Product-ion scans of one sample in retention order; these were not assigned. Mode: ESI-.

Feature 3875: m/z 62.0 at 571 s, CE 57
vs >50% at m/z 62.0.

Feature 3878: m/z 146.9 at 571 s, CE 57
vs >50% at m/z 62.0.
w <5% at m/z 102.9.

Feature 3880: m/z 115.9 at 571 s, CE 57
vs >50% at m/z 99.9.
m 5-20% at m/z 72.0 73.0 98.0 115.9 116.0.
w <5% at m/z 60.9 116.0 116.1.

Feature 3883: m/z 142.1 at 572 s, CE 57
vs >50% at m/z 104.9 113.9 142.1.
s 20-50% at m/z 63.6 129.4.

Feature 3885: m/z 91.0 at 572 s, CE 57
vs >50% at m/z 55.5 91.0.

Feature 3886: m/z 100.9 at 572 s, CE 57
vs >50% at m/z 99.9.
w <5% at m/z 99.9 100.9 100.9 100.9.

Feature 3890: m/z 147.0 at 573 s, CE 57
vs >50% at m/z 62.0.
w <5% at m/z 123.9.

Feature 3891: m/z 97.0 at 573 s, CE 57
vs >50% at m/z 79.0.
m 5-20% at m/z 97.0 97.0.

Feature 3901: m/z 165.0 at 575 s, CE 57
vs >50% at m/z 79.0 97.0.
w <5% at m/z 53.8 62.8 102.4 105.9 111.5 116.2 147.0 148.0 165.1.

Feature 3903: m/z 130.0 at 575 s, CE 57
vs >50% at m/z 62.0 99.9 130.1.
m 5-20% at m/z 58.3 70.2 84.8 86.1 86.4 97.9 112.0 115.9 116.9 130.1.

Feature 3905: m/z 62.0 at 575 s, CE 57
vs >50% at m/z 62.0.

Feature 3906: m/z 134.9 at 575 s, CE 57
vs >50% at m/z 134.9.
s 20-50% at m/z 134.9.
m 5-20% at m/z 99.9.
w <5% at m/z 61.3 77.2 93.6 94.8 118.4 124.1 134.7.

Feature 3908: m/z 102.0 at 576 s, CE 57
vs >50% at m/z 99.9.
s 20-50% at m/z 101.9 102.0.

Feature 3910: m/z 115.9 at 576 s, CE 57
vs >50% at m/z 99.9.
m 5-20% at m/z 72.0 73.0 98.0 115.9 116.0 116.1.
w <5% at m/z 84.0 88.0 89.0 99.0 116.0.

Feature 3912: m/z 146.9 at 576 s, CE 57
vs >50% at m/z 62.0.

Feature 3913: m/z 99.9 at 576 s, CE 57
vs >50% at m/z 99.9.
w <5% at m/z 59.2 66.6 68.3.

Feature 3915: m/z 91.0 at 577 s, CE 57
vs >50% at m/z 54.8 57.0 62.8 73.5.

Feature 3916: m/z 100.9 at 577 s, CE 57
vs >50% at m/z 99.9.
m 5-20% at m/z 100.9.
w <5% at m/z 99.9 100.9 100.9 101.0.

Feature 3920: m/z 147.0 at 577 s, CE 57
vs >50% at m/z 62.0.
w <5% at m/z 102.9 123.9.

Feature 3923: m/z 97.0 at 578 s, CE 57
vs >50% at m/z 79.0.
m 5-20% at m/z 97.0 97.0.
w <5% at m/z 80.0.

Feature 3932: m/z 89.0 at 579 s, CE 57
vs >50% at m/z 89.0.
m 5-20% at m/z 75.4.

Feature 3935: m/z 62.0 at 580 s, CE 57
vs >50% at m/z 62.0.

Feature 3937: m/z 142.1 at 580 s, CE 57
vs >50% at m/z 59.4 103.9 113.9 142.1.
s 20-50% at m/z 55.0 83.2.

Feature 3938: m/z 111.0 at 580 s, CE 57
vs >50% at m/z 111.0.
s 20-50% at m/z 59.9 62.6 67.9 75.7 75.8 85.3.

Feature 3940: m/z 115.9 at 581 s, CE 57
vs >50% at m/z 99.9.
s 20-50% at m/z 98.0 115.9.
m 5-20% at m/z 72.0 73.0 116.0 116.0 116.1.
w <5% at m/z 52.3 70.0 84.0 108.1.

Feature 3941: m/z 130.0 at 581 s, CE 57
vs >50% at m/z 62.0 99.9 130.1.
s 20-50% at m/z 115.9.
m 5-20% at m/z 52.8 61.6 86.1 88.0 90.4 96.8 112.0 116.9.

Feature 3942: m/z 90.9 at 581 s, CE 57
vs >50% at m/z 52.2 56.0 78.9.

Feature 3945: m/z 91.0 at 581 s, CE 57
vs >50% at m/z 90.9 91.0.

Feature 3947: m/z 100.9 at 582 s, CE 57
vs >50% at m/z 99.9.
m 5-20% at m/z 100.9.
w <5% at m/z 100.9 100.9.

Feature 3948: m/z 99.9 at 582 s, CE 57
vs >50% at m/z 99.9.
w <5% at m/z 55.7 75.1.

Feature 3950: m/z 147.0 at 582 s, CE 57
vs >50% at m/z 62.0.
w <5% at m/z 87.9 89.9 90.9 102.9 123.9.

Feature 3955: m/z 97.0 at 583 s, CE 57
vs >50% at m/z 79.0.
m 5-20% at m/z 97.0 97.0.
w <5% at m/z 80.0.

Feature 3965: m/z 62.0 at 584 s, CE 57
vs >50% at m/z 62.0.

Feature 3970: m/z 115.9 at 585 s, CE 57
vs >50% at m/z 99.9.
s 20-50% at m/z 98.0.
m 5-20% at m/z 72.0 73.0 115.9 116.0 116.1.
w <5% at m/z 70.0 99.0 116.0.

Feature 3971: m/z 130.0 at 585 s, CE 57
vs >50% at m/z 62.0 99.9 130.1.
s 20-50% at m/z 115.9 116.9.
m 5-20% at m/z 62.6 75.6 75.8 78.2 86.1 88.0 112.0 118.2.

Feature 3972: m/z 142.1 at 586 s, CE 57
vs >50% at m/z 113.9 142.1.
s 20-50% at m/z 66.3 84.0 93.6 100.1 100.9 102.6 115.7 115.9.

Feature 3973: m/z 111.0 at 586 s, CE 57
vs >50% at m/z 111.0.
s 20-50% at m/z 72.5 79.7 87.9.
m 5-20% at m/z 64.8.

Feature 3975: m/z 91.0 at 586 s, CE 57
vs >50% at m/z 55.2 55.7 60.8 91.0.

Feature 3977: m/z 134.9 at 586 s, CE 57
vs >50% at m/z 134.9.
s 20-50% at m/z 99.9 134.9.
w <5% at m/z 64.4 68.8 104.9.

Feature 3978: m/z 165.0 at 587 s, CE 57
vs >50% at m/z 79.0 97.0.
m 5-20% at m/z 147.0.
w <5% at m/z 54.6 79.5 89.9 116.7.

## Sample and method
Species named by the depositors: Eggerthella lenta
Acquired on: Thermo Q Exactive HF hybrid Orbitrap
Sample: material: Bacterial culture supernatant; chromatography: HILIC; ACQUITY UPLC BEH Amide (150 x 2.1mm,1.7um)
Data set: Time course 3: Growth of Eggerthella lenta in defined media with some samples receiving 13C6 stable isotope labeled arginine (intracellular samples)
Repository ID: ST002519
